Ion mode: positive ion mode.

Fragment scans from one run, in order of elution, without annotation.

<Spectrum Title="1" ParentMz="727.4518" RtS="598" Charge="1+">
<m_z>89.0598 95.0854 98.0965 107.0856 123.0806 184.0737 208.1699 230.1907 248.2020 369.2562 387.2655 405.2775 513.3374 641.3972 659.4011 677.4151 695.4261 727.4540</m_z>
<abundance>1 1 2 1 1 4 1 2 3 2 5 2 6 4 7 29 100 66</abundance>
</Spectrum>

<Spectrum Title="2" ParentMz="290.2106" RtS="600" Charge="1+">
<m_z>81.0699 85.0648 95.0853 97.1010 109.1009 122.0598 123.0804 135.0805 151.1481 169.1584 175.0749 176.0782 216.1754 230.1615 272.1700 272.2013 273.1837 290.2126</m_z>
<abundance>7 3 13 19 7 34 3 3 13 100 2 5 10 6 6 13 5 20</abundance>
</Spectrum>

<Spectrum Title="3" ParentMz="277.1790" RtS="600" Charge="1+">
<m_z>89.0595 119.0490 147.0438 165.0543 203.1061 221.1169 259.1685 277.1823</m_z>
<abundance>3 2 77 100 21 49 6 4</abundance>
</Spectrum>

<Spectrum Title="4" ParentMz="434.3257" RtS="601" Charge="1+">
<m_z>93.0697 112.1119 164.1432 177.1271 266.2105 398.3053 416.3152 434.3258</m_z>
<abundance>3 100 1 3 1 4 23 63</abundance>
</Spectrum>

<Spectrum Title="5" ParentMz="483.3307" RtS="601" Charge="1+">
<m_z>81.0699 83.0491 93.0697 95.0854 107.0853 109.1010 121.1010 125.0595 133.1009 135.1166 143.0700 145.1008 147.1165 173.1323 175.1478 429.2993 447.3033 465.3206</m_z>
<abundance>30 46 29 38 29 28 31 100 31 45 54 25 25 25 25 30 27 50</abundance>
</Spectrum>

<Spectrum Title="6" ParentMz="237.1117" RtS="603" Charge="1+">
<m_z>83.0491 95.0853 107.0851 111.0439 121.1010 125.0595 135.0439 145.1011 149.0960 153.0543 159.1168 163.1116 181.0493 181.1220 191.1063 209.1168 219.1014 237.1102</m_z>
<abundance>6 7 8 29 9 10 6 7 7 30 6 9 28 13 26 100 6 30</abundance>
</Spectrum>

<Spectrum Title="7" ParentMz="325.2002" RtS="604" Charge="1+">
<m_z>111.0436 115.0385 125.0592 149.0956 153.0541 163.0383 163.1112 181.0489 181.1216 191.1060 209.1165 219.1009 237.1113 251.1265 269.1372 293.1733 325.2000</m_z>
<abundance>6 3 1 1 10 1 2 6 3 6 100 3 80 3 16 6 3</abundance>
</Spectrum>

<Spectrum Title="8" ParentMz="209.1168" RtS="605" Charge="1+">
<m_z>83.0492 93.0697 105.0697 107.0852 111.0439 119.0852 121.1009 125.0597 135.0803 135.1161 145.1010 149.0960 153.0544 153.0910 163.1115 181.1219 191.1062 209.1175</m_z>
<abundance>5 9 5 8 9 4 7 7 6 5 11 6 9 5 33 10 100 57</abundance>
</Spectrum>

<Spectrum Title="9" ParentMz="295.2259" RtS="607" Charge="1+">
<m_z>81.0698 93.0698 95.0853 105.0697 107.0853 109.0647 109.1010 119.0852 121.1011 123.0800 123.1165 133.1012 135.1168 137.0960 149.1323 259.2052 277.2148 295.2273</m_z>
<abundance>24 20 35 21 39 20 58 23 28 18 16 22 24 24 100 19 45 23</abundance>
</Spectrum>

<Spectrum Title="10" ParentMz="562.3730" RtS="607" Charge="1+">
<m_z>86.0963 104.1068 132.1017 178.1071 562.3730</m_z>
<abundance>4 100 21 6 71</abundance>
</Spectrum>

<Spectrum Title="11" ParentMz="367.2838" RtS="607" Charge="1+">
<m_z>81.0699 93.0701 95.0855 105.0697 107.0853 109.1011 119.0854 121.1009 133.1008 145.1011 159.1168 161.1320 171.1165 173.1326 185.1319 301.2516 313.2503 331.2618</m_z>
<abundance>62 44 72 59 84 100 76 61 63 80 73 65 46 76 75 47 61 81</abundance>
</Spectrum>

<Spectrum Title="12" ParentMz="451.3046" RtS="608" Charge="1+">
<m_z>81.0699 83.0491 93.0698 95.0853 97.0646 107.0854 109.1010 119.0853 121.1010 125.0595 133.1010 135.0798 135.1164 137.0958 143.0700 145.1009 147.1165 291.2306</m_z>
<abundance>19 34 15 21 20 16 13 12 15 40 13 8 12 12 100 10 10 13</abundance>
</Spectrum>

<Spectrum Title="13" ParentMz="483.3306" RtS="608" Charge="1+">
<m_z>81.0699 83.0491 93.0697 95.0853 107.0853 109.1010 121.1009 125.0595 133.1009 135.1165 143.0700 145.1009 147.1165 173.1321 175.1478 429.2991 447.3068 465.3205</m_z>
<abundance>29 42 26 41 29 26 33 100 29 44 52 27 25 25 24 27 32 51</abundance>
</Spectrum>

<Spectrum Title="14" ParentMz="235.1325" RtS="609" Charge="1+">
<m_z>95.0854 105.0698 107.0853 119.0854 121.1009 133.0645 133.1010 147.0802 147.1166 175.0752 175.1114 175.1478 179.0701 179.1064 189.1273 217.1221 217.1579 235.1325</m_z>
<abundance>8 9 7 11 10 13 10 8 8 15 11 10 10 7 8 100 6 44</abundance>
</Spectrum>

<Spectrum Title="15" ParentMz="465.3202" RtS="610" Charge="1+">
<m_z>81.0699 83.0491 85.0647 93.0699 95.0852 105.0696 107.0853 109.1008 119.0855 121.1009 125.0596 133.1011 135.1170 143.0704 145.1014 147.1165 159.1164 173.1324</m_z>
<abundance>52 55 38 49 79 52 64 63 55 58 100 59 58 42 50 40 51 41</abundance>
</Spectrum>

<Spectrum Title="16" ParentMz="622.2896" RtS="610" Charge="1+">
<m_z>81.0699 93.0697 95.0490 95.0852 105.0697 121.1014 133.1008 135.0802 145.1011 147.1166 156.1017 157.1007 180.1380 450.2727 506.3001 524.3128 604.2753 622.2866</m_z>
<abundance>7 7 6 5 5 6 7 5 5 5 5 5 17 4 16 62 12 100</abundance>
</Spectrum>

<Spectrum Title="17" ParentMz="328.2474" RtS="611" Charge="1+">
<m_z>81.0700 95.0854 107.0853 109.1011 111.0800 119.0851 123.1167 125.0959 141.1272 151.1119 153.0905 171.1016 175.0152 261.1837 275.1996 279.1952 293.2108 311.2233</m_z>
<abundance>7 3 4 4 3 3 18 26 100 3 5 8 7 4 4 7 4 5</abundance>
</Spectrum>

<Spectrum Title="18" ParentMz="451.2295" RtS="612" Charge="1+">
<m_z>79.0543 81.0699 83.0493 85.0648 93.0698 95.0857 105.0699 107.0855 109.0646 109.1008 119.0854 121.1008 133.1009 135.0801 143.0702 145.1012 159.1166 451.2349</m_z>
<abundance>23 34 28 23 24 37 31 47 22 31 30 25 30 28 39 28 34 100</abundance>
</Spectrum>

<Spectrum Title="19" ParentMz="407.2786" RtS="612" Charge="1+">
<m_z>81.0699 83.0491 93.0697 95.0490 95.0853 107.0853 109.0646 109.1010 121.1009 123.1165 135.1165 145.1009 151.1115 155.0700 159.1166 193.1583 321.2054 389.2687</m_z>
<abundance>27 48 26 37 22 19 22 100 23 25 24 21 22 22 28 43 20 21</abundance>
</Spectrum>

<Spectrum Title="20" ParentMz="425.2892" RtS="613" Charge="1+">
<m_z>81.0700 83.0491 93.0697 95.0490 95.0854 109.0647 109.1011 121.1011 123.1167 135.1165 145.1011 151.1116 155.0701 159.1166 193.1584 321.2056 389.2684 407.2793</m_z>
<abundance>22 37 18 37 20 21 100 24 20 20 19 22 44 25 39 57 72 21</abundance>
</Spectrum>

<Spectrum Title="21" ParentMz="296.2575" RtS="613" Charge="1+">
<m_z>81.0699 83.0856 93.0697 95.0854 107.0854 109.1011 119.0854 121.1010 123.1165 127.1116 135.1167 141.1273 153.1274 169.1222 183.1377 261.2211 279.2311 296.2583</m_z>
<abundance>60 20 27 47 25 37 16 38 24 66 39 31 19 24 20 28 100 22</abundance>
</Spectrum>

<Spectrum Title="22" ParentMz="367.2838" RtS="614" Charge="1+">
<m_z>85.1012 95.0855 107.0854 109.1010 119.0854 121.1011 133.1010 145.1010 157.1010 159.1167 173.1322 175.1480 187.1480 199.1480 201.1627 301.2519 313.2512 331.2627</m_z>
<abundance>100 14 18 18 21 10 18 17 12 13 16 22 20 12 10 26 17 20</abundance>
</Spectrum>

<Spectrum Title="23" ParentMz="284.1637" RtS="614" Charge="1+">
<m_z>81.0699 83.0855 93.0696 95.0854 97.1010 109.1011 123.1166 139.0752 141.1271 222.0912 228.1379 231.2103 236.1068 237.1143 249.2209 266.1533 267.2311 284.1638</m_z>
<abundance>10 6 4 8 6 8 6 4 15 4 16 8 9 6 7 71 4 100</abundance>
</Spectrum>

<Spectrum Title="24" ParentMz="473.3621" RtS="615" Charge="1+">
<m_z>81.0699 83.0856 93.0699 95.0853 105.0699 107.0854 109.1011 119.0850 121.1008 123.1168 133.1008 135.1169 145.1008 277.1790 364.0416 437.3584 455.3602 473.3618</m_z>
<abundance>10 9 11 13 9 16 16 11 11 11 10 12 11 25 9 16 10 100</abundance>
</Spectrum>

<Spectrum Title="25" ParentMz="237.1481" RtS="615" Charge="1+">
<m_z>81.0700 91.0537 93.0698 95.0855 107.0854 109.1013 121.1012 135.0804 135.1166 145.1005 159.1167 177.1274 181.1226 191.1426 196.1776 219.1378 219.1724 237.1471</m_z>
<abundance>5 4 5 7 7 5 6 5 7 5 5 5 10 5 7 100 5 30</abundance>
</Spectrum>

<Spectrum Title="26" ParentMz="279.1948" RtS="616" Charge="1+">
<m_z>81.0699 93.0698 95.0855 107.0854 109.1010 121.1011 135.1164 145.1009 149.0233 151.1114 159.1165 163.1116 201.1635 219.1742 229.1580 247.1690 261.2202 279.1964</m_z>
<abundance>28 23 28 22 22 20 16 22 17 16 22 12 20 100 20 99 13 13</abundance>
</Spectrum>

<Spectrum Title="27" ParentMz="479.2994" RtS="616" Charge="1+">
<m_z>81.0699 83.0491 93.0697 105.0697 107.0853 109.0646 109.1010 121.1009 123.1166 133.0646 145.1010 147.0802 151.1116 159.1166 187.1115 193.1584 205.1221 229.1220</m_z>
<abundance>25 39 23 16 21 18 100 18 23 16 39 15 23 24 15 49 21 16</abundance>
</Spectrum>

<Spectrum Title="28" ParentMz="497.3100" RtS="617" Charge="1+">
<m_z>81.0699 83.0492 93.0697 107.0853 109.1010 123.1166 145.1009 151.1116 159.1165 187.1115 193.1584 205.1222 229.1222 247.1325 285.1844 303.1945 393.2268 461.2891</m_z>
<abundance>19 38 22 22 100 19 31 21 22 19 42 23 21 19 19 22 50 44</abundance>
</Spectrum>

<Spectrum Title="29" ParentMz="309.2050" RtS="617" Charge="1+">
<m_z>85.0284 87.0440 95.0854 115.0388 119.0853 133.1010 137.0594 161.0960 165.0545 175.1116 179.1063 193.1221 203.1064 221.1171 249.1843 253.1430 277.1798 309.2086</m_z>
<abundance>85 13 5 98 5 9 4 12 10 35 6 17 13 100 4 25 6 12</abundance>
</Spectrum>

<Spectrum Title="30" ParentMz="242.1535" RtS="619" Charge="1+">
<m_z>144.0806 156.0804 159.9688 172.1118 177.9791 186.1274 201.2036 213.1140 214.1586 242.1535</m_z>
<abundance>5 1 1 16 1 7 1 2 26 100</abundance>
</Spectrum>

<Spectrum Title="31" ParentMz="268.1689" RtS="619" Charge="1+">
<m_z>169.0882 170.0961 182.0961 183.1041 184.1116 196.1116 197.1194 198.1273 210.1272 211.1352 212.1430 224.1069 240.1357 240.1743 250.1586 268.1689</m_z>
<abundance>1 5 3 1 1 3 2 10 2 3 7 1 1 26 4 100</abundance>
</Spectrum>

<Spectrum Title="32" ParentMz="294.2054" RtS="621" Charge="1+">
<m_z>137.0594 161.0958 163.0751 165.0544 175.1114 179.1063 203.1062 219.1376 221.1169 277.1790 294.2074</m_z>
<abundance>1 37 1 19 10 10 41 1 100 3 1</abundance>
</Spectrum>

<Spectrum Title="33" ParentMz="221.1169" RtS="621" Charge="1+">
<m_z>83.0856 105.0697 109.0645 119.0854 121.0646 123.0439 133.1010 137.0595 147.0803 147.1171 151.0756 161.0959 165.0544 175.1115 179.1063 193.1219 203.1062 221.1170</m_z>
<abundance>1 3 1 1 1 1 4 13 2 1 2 100 78 25 62 4 23 74</abundance>
</Spectrum>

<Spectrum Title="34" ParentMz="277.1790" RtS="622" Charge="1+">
<m_z>107.0853 109.0648 123.1167 133.1010 137.0593 151.1116 161.0959 163.0751 165.0544 175.1117 179.1065 203.1063 217.1585 219.1376 221.1170 236.1725 259.2079 277.1792</m_z>
<abundance>6 6 6 7 8 21 100 8 38 25 20 68 6 12 82 19 6 28</abundance>
</Spectrum>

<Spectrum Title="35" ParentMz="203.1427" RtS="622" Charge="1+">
<m_z>119.0853 142.0773 143.0851 145.1007 155.0849 156.0928 157.1009 159.1166 161.0958 161.1321 170.1086 185.1321 203.1427</m_z>
<abundance>3 1 1 1 1 1 6 1 1 2 12 30 100</abundance>
</Spectrum>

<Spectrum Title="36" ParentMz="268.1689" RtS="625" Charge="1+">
<m_z>81.0697 83.0490 83.0856 85.0646 95.0853 98.9839 109.1008 110.1043 124.1201 136.1198 142.0974 170.0960 186.1595 192.1826 212.1430 226.1230 240.1743 268.1691</m_z>
<abundance>4 6 4 5 6 4 6 6 2 2 5 4 11 4 49 10 8 100</abundance>
</Spectrum>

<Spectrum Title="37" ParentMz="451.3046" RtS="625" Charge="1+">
<m_z>81.0699 83.0491 93.0698 95.0853 97.0647 107.0855 109.1010 119.0852 121.1011 125.0595 133.1008 135.1168 137.0959 143.0701 175.1478 291.2310 433.2948 451.2980</m_z>
<abundance>10 17 8 10 14 11 11 9 9 16 10 8 14 100 9 8 16 11</abundance>
</Spectrum>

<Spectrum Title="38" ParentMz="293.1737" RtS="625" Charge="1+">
<m_z>107.0853 111.0437 149.0957 149.1321 153.0542 159.0802 163.0385 163.1113 173.0957 177.0907 181.0491 191.1062 195.1010 209.1168 219.1012 237.1116 251.1271 293.1736</m_z>
<abundance>3 8 3 3 11 3 4 3 3 2 29 12 4 36 9 89 6 100</abundance>
</Spectrum>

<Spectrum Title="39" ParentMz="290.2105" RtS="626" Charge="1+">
<m_z>104.0492 106.0650 132.0805 144.0804 146.0962 148.1116 160.1119 164.1068 172.1116 186.1273 188.1065 188.1427 202.1587 206.1174 214.1586 254.1894 272.2003 290.2107</m_z>
<abundance>4 11 3 2 15 3 3 25 6 4 3 3 25 3 10 4 69 100</abundance>
</Spectrum>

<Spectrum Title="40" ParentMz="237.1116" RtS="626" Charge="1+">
<m_z>83.0500 105.0335 111.0438 111.0803 125.0231 125.0594 135.0439 139.0387 153.0544 163.0386 163.1115 181.0492 181.1220 191.1062 195.1011 209.1168 219.1002 237.1111</m_z>
<abundance>7 9 32 11 8 11 8 6 38 12 7 65 11 25 14 100 14 69</abundance>
</Spectrum>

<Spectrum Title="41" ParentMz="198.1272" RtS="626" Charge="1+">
<m_z>106.0650 107.0728 115.9641 133.9745 152.1066 183.1039 198.1275</m_z>
<abundance>10 11 4 1 1 4 100</abundance>
</Spectrum>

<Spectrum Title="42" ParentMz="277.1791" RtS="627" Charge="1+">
<m_z>93.0698 95.0854 107.0855 119.0852 121.1009 147.1161 161.0956 165.0546 177.1275 179.1065 203.1057 217.1590 219.1374 221.1168 235.1689 236.1655 259.1697 277.1794</m_z>
<abundance>3 4 3 3 3 3 6 3 3 15 4 3 3 7 100 4 3 91</abundance>
</Spectrum>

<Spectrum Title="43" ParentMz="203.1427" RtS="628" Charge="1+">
<m_z>81.0699 91.0539 95.0854 105.0698 107.0853 109.1010 119.0853 133.1010 143.0854 145.1007 147.1165 157.1010 159.1169 161.0958 161.1320 170.1087 185.1321 203.1428</m_z>
<abundance>2 2 2 4 2 2 7 4 2 2 6 7 2 8 4 12 31 100</abundance>
</Spectrum>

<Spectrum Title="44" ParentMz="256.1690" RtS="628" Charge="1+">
<m_z>144.0804 172.1117 184.1115 186.1272 212.1430 214.1586 226.1587 254.1897 256.1689</m_z>
<abundance>2 11 2 6 5 100 1 2 86</abundance>
</Spectrum>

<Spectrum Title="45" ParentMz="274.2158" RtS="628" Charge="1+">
<m_z>104.0495 106.0648 107.0855 132.0804 146.0961 172.1108 184.1106 198.1270 212.1430 213.1505 214.1599 226.1588 227.1667 254.1899 256.2054</m_z>
<abundance>3 2 1 6 2 2 2 2 10 4 2 12 4 21 100</abundance>
</Spectrum>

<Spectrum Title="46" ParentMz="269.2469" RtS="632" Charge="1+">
<m_z>81.0699 83.0855 95.0854 97.1010 107.0853 109.1010 111.1166 121.1010 123.1166 127.1116 135.1164 137.1322 149.1324 151.1481 163.1478 191.1791 233.2259 241.1777</m_z>
<abundance>21 28 42 21 25 100 25 22 70 20 20 45 24 15 20 27 21 23</abundance>
</Spectrum>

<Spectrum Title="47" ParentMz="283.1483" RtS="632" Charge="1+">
<m_z>81.0700 93.0698 95.0855 107.0854 109.1008 114.9612 119.0857 121.1010 133.1010 135.1167 163.0751 171.0237 181.1012 199.1117 223.1476 227.0861 227.1068 265.1578</m_z>
<abundance>5 3 7 5 5 100 3 4 3 3 3 76 2 3 3 6 14 3</abundance>
</Spectrum>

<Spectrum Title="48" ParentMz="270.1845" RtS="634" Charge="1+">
<m_z>144.0804 172.1117 184.1116 186.1273 199.1351 200.1429 213.1507 214.1586 242.1897 270.1844</m_z>
<abundance>2 8 7 2 2 24 2 25 100 58</abundance>
</Spectrum>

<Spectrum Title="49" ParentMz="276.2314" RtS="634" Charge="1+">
<m_z>81.0698 94.0649 95.0854 99.0438 106.0650 109.1010 122.1038 123.1167 146.0961 160.1117 164.1067 165.1636 202.1584 216.1744 218.1618 235.1691 258.2210 276.2314</m_z>
<abundance>6 4 11 3 6 16 3 10 3 9 3 7 3 3 3 13 66 100</abundance>
</Spectrum>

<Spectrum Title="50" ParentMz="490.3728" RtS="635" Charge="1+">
<m_z>86.0963 95.0854 104.1068 132.1017 490.3730</m_z>
<abundance>4 1 100 20 90</abundance>
</Spectrum>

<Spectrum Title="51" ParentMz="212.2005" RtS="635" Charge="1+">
<m_z>81.0698 83.0855 84.0807 85.0648 86.0963 98.0964 100.0756 109.1010 124.1118 126.1275 129.9341 147.9450 152.1433 156.1378 184.2057 192.1747 194.1899 212.2005</m_z>
<abundance>2 1 16 1 23 2 1 8 1 38 1 1 1 3 5 1 8 100</abundance>
</Spectrum>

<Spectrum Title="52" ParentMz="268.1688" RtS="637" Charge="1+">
<m_z>170.0960 182.0960 183.1041 184.1116 196.1115 208.1774 210.1274 211.1356 212.1431 268.1691</m_z>
<abundance>1 2 2 5 1 3 12 2 100 31</abundance>
</Spectrum>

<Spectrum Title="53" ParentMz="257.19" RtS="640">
<m_z>95.0854 105.0697 107.0854 119.0854 123.0803 125.0959 131.0854 133.1010 135.1166 145.1010 159.1166 161.1323 171.1165 173.1323 187.1476 201.1270 215.1793 257.1893</m_z>
<abundance>18 21 15 11 21 12 46 39 42 33 16 21 17 100 12 18 23 51</abundance>
</Spectrum>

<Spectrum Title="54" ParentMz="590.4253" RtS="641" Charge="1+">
<m_z>85.1011 89.0597 93.0696 107.0857 109.1012 119.0854 121.0646 133.0856 135.0802 145.1012 149.0959 165.0908 177.1125 184.0724 247.2054 291.2315 335.2589 367.2845</m_z>
<abundance>20 100 11 13 25 11 34 76 21 11 10 29 11 10 19 35 25 20</abundance>
</Spectrum>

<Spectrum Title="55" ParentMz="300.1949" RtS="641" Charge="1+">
<m_z>186.0908 200.1067 201.1142 202.1221 212.1428 214.1223 228.1380 238.1223 242.1536 243.1614 244.1691 256.1326 285.1715 300.1950</m_z>
<abundance>1 1 1 2 1 23 10 3 6 19 100 25 12 46</abundance>
</Spectrum>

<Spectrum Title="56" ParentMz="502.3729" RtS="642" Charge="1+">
<m_z>85.1012 87.0438 89.0596 93.0699 121.0646 133.0857 135.0804 147.0799 149.0965 163.1114 165.0908 177.1119 209.1172 247.2054 291.2308 335.2577 359.2060 485.3463</m_z>
<abundance>22 9 100 10 53 69 9 13 10 7 43 17 17 23 39 7 49 25</abundance>
</Spectrum>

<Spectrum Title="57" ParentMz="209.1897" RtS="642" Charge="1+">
<m_z>81.0699 83.0855 85.1011 93.0697 95.0854 97.0647 97.1010 107.0854 109.1010 111.0803 113.0958 121.1010 125.0960 135.1167 139.1118 153.1272 191.1793 209.1897</m_z>
<abundance>4 3 5 6 13 6 2 6 3 41 6 3 2 3 2 3 3 100</abundance>
</Spectrum>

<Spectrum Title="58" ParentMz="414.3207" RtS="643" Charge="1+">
<m_z>85.1012 89.0596 93.0698 95.0854 99.0441 109.1010 121.0646 133.0858 135.0800 147.0804 165.0908 177.1120 183.1012 209.1173 247.2054 271.1534 291.2307 397.2943</m_z>
<abundance>18 52 11 4 5 4 72 29 4 9 47 8 6 14 5 100 8 8</abundance>
</Spectrum>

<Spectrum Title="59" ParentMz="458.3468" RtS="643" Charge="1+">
<m_z>81.0699 85.1012 89.0597 93.0698 95.0854 107.0852 109.1010 121.0647 121.1009 123.1166 133.0858 133.1013 161.1324 165.0909 209.1167 291.2313 315.1798 441.3217</m_z>
<abundance>19 20 83 23 23 19 23 83 21 15 67 17 15 52 21 24 100 19</abundance>
</Spectrum>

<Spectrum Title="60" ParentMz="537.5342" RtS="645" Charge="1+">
<m_z>254.2473 281.2944 282.2784 299.3047 310.3096 519.5205 537.5315</m_z>
<abundance>1 28 100 20 2 1 6</abundance>
</Spectrum>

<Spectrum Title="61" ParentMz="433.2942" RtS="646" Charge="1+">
<m_z>81.0699 83.0491 93.0698 95.0854 97.0647 105.0697 107.0853 109.1010 119.0854 121.1010 125.0596 133.1010 135.1166 143.0701 147.1166 159.1168 175.1480 433.2974</m_z>
<abundance>8 22 7 10 14 5 8 6 7 8 18 6 10 100 5 7 9 6</abundance>
</Spectrum>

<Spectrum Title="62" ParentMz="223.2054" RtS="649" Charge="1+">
<m_z>81.0699 85.1011 93.0697 95.0854 107.0854 109.1011 111.0803 113.0959 121.1010 123.1166 125.0958 129.1272 135.1166 165.1636 167.1428 179.1791 205.1948 223.2055</m_z>
<abundance>11 11 4 22 9 24 7 14 17 3 4 7 6 6 17 4 11 100</abundance>
</Spectrum>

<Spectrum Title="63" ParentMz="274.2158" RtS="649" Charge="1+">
<m_z>83.0856 85.0648 97.1012 106.0650 109.1013 113.0959 127.1117 132.0809 134.0962 148.1119 160.1119 162.0909 164.1067 169.1586 181.1583 202.1591 256.2051 274.2158</m_z>
<abundance>1 3 1 62 1 1 1 1 2 3 11 3 1 2 1 2 4 100</abundance>
</Spectrum>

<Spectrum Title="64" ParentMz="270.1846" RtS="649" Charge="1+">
<m_z>83.0853 93.0698 95.0852 96.0883 107.0849 133.1006 134.1045 144.0802 158.1535 172.1111 175.1116 176.1148 186.1266 200.1433 212.1430 214.1588 242.1886 270.1872</m_z>
<abundance>1 2 5 2 2 2 1 2 5 7 1 2 1 4 10 100 5 92</abundance>
</Spectrum>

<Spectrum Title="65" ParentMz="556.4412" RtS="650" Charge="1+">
<m_z>83.0856 85.1012 87.0441 89.0596 97.1010 99.1168 111.1168 117.0908 131.0703 133.0858 177.1120 213.2205 221.1382 257.2472 301.2731 371.2271 447.3457 539.4158</m_z>
<abundance>2 17 5 100 4 2 3 7 2 54 18 2 3 7 4 4 3 8</abundance>
</Spectrum>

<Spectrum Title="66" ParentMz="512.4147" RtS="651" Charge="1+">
<m_z>85.1012 87.0440 89.0596 97.1011 99.1167 111.1166 117.0908 133.0857 169.1950 177.1119 213.2212 221.1380 257.2468 283.1747 301.2729 327.2007 447.3464 495.3881</m_z>
<abundance>17 4 100 5 3 3 5 54 2 16 3 3 7 2 4 8 3 13</abundance>
</Spectrum>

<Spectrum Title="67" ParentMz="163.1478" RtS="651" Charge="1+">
<m_z>79.0543 81.0698 83.0853 91.0541 93.0697 95.0856 105.0699 107.0854 119.0853 121.1010 135.1167 163.1479</m_z>
<abundance>21 3 3 8 53 4 8 85 2 100 24 68</abundance>
</Spectrum>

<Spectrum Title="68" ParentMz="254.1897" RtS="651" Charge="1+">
<m_z>81.0699 91.0541 93.0698 105.0697 106.0648 107.0851 119.0853 120.0806 121.1009 123.1164 133.1009 135.1164 161.1322 198.1275 210.1270 225.1511 226.1589 254.1899</m_z>
<abundance>4 2 2 14 1 2 23 2 1 1 26 1 100 1 1 2 2 99</abundance>
</Spectrum>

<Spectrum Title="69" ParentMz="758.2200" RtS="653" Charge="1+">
<m_z>91.0574 149.0448 167.0553 184.0727 221.0839 225.0429 239.0950 281.0500 283.0306 285.0087 299.0609 344.9761 355.0690 359.0282 415.0362 429.0890 503.1055 569.4563</m_z>
<abundance>30 18 34 8 8 22 22 12 5 11 100 15 13 40 13 11 6 6</abundance>
</Spectrum>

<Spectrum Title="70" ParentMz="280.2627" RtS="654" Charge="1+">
<m_z>81.0699 83.0855 95.0854 97.1010 109.1010 119.0854 121.1009 122.0598 123.1166 133.1008 135.1166 147.1165 149.1321 150.0911 161.1322 245.2258 263.2363 280.2625</m_z>
<abundance>68 39 66 28 54 17 24 37 28 20 18 18 17 100 19 61 77 55</abundance>
</Spectrum>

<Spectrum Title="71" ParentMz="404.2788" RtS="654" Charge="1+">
<m_z>81.0699 95.0490 95.0856 107.0857 109.1013 119.0856 121.1012 123.1167 133.1012 137.1323 147.1169 151.1117 207.2111 251.0468 262.1796 368.2588 386.2688 404.2793</m_z>
<abundance>25 19 23 9 18 10 8 16 12 9 9 25 16 8 12 12 32 100</abundance>
</Spectrum>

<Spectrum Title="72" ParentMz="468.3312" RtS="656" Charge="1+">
<m_z>81.0699 83.0492 93.0698 95.0854 97.0647 107.0854 109.1010 119.0853 121.1010 125.0595 133.1010 135.1167 143.0701 175.1481 273.2207 291.2310 415.2833 433.2943</m_z>
<abundance>7 18 5 10 10 7 6 5 9 14 5 11 100 10 8 11 5 63</abundance>
</Spectrum>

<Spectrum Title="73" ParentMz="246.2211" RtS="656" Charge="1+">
<m_z>83.0856 94.0650 97.1011 106.0648 109.1008 111.1166 134.0962 148.1116 216.1743 246.2211</m_z>
<abundance>3 6 7 1 1 1 54 3 12 100</abundance>
</Spectrum>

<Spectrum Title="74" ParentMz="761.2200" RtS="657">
<m_z>91.0575 149.0448 167.0554 168.0556 169.0520 225.0427 226.0444 239.0946 240.0951 299.0609 300.0617 301.0592 302.0588 359.0289 360.0291 361.0267 362.0255 535.4294</m_z>
<abundance>52 26 51 20 15 25 15 31 19 100 81 66 32 32 40 39 18 17</abundance>
</Spectrum>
